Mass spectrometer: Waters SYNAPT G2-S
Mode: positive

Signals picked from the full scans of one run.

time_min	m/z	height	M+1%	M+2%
8.57	235.206	4.6e2	-	-
8.57	249.185	4.6e2	-	-
8.57	230.145	3.2e2	-	-
8.57	161.097	3.1e2	-	-
8.57	114.981	2.3e2	-	-
8.57	122.097	1.9e2	-	-
8.63	141.984	2.5e3	-	-
8.63	335.219	1.3e3	-	-
8.63	383.307	5.6e2	-	-
8.63	116.972	3.0e2	-	-
8.63	125.973	2.6e2	-	-
8.63	207.175	1.9e2	-	-
8.69	381.110	3.1e3	-	-
8.69	165.991	6.9e2	-	-
8.69	236.170	4.0e2	-	-
8.69	105.034	3.1e2	-	-
8.69	144.081	3.0e2	-	-
8.69	128.958	2.4e2	-	-
8.77	124.965	1.9e3	-	-
8.77	395.240	1.7e3	-	-
8.77	133.064	1.6e3	-	-
8.77	430.388	1.4e3	-	-
8.77	329.209	8.7e2	-	-
8.77	243.884	5.8e2	-	-
8.77	317.207	5.1e2	-	-
8.77	281.172	4.2e2	-	-
8.77	218.109	2.1e2	-	-
8.82	182.962	3.8e2	-	-
8.82	101.959	3.7e2	-	-
8.82	279.190	3.3e2	-	-
8.82	332.094	2.6e2	-	-
8.90	160.974	1.9e3	-	-
8.90	639.376	1.2e3	-	-
8.90	277.214	1.0e3	-	-
8.90	220.112	5.3e2	-	-
8.90	125.071	2.7e2	-	-
8.96	280.098	3.6e2	-	-
8.96	133.975	3.2e2	-	-
9.04	727.458	3.1e3	-	-
9.04	226.159	1.3e3	-	-
9.04	577.240	3.4e2	-	-
9.04	145.954	3.1e2	-	-
9.04	224.028	2.3e2	-	-
9.10	678.480	1.4e3	-	-
9.10	291.229	1.3e3	24	-
9.10	321.239	8.1e2	-	-
9.10	174.090	6.3e2	-	-
9.16	550.431	2.0e3	-	-
9.16	363.251	1.5e3	-	-
9.16	313.214	1.5e3	-	-
9.16	345.237	6.5e2	-	-
9.16	333.154	2.9e2	-	-
9.24	311.219	1.2e3	-	-
9.24	379.224	7.1e2	-	-
9.24	156.043	7.1e2	-	-
9.24	365.105	4.1e2	-	-
9.29	311.126	3.1e3	-	-
9.29	399.213	1.1e3	-	-
9.29	343.131	1.0e3	-	-
9.29	305.246	9.5e2	-	-
9.29	359.105	5.5e2	-	-
9.29	307.225	4.0e2	-	-
9.29	307.189	3.1e2	-	-
9.29	167.057	3.1e2	-	-
9.37	531.384	1.5e3	-	-
9.37	327.100	1.3e3	-	-
9.37	160.975	1.0e3	-	-
9.37	395.238	9.5e2	-	-
9.37	453.283	9.5e2	-	-
9.37	489.193	4.2e2	-	-
9.37	231.119	2.6e2	-	-
9.43	447.270	3.0e3	-	-
9.43	357.240	2.6e3	-	-
9.43	622.471	1.2e3	-	-
9.43	220.110	7.7e2	-	-
9.43	136.049	5.2e2	-	-
9.43	263.237	4.5e2	-	-
9.43	114.092	4.5e2	-	-
9.43	361.234	3.7e2	-	-
9.43	242.847	2.7e2	-	-
9.43	221.115	2.6e2	-	-
9.51	443.334	2.8e3	24	-
9.51	403.246	2.3e3	-	-
9.51	351.251	1.6e3	-	-
9.51	405.173	1.2e3	-	-
9.51	144.102	1.1e3	-	-
9.51	220.114	7.1e2	-	-
9.51	152.023	6.6e2	-	-
9.51	268.850	6.4e2	-	-
9.51	350.254	5.4e2	-	-
9.51	751.517	5.2e2	-	-
9.51	707.489	4.5e2	-	-
9.51	631.277	4.2e2	-	-
9.51	121.040	4.0e2	-	-
9.51	310.201	4.0e2	-	-
9.51	120.081	3.6e2	-	-
9.51	709.327	3.4e2	-	-
9.51	164.930	3.3e2	-	-
9.51	427.209	3.2e2	-	-
9.51	665.297	3.2e2	-	-
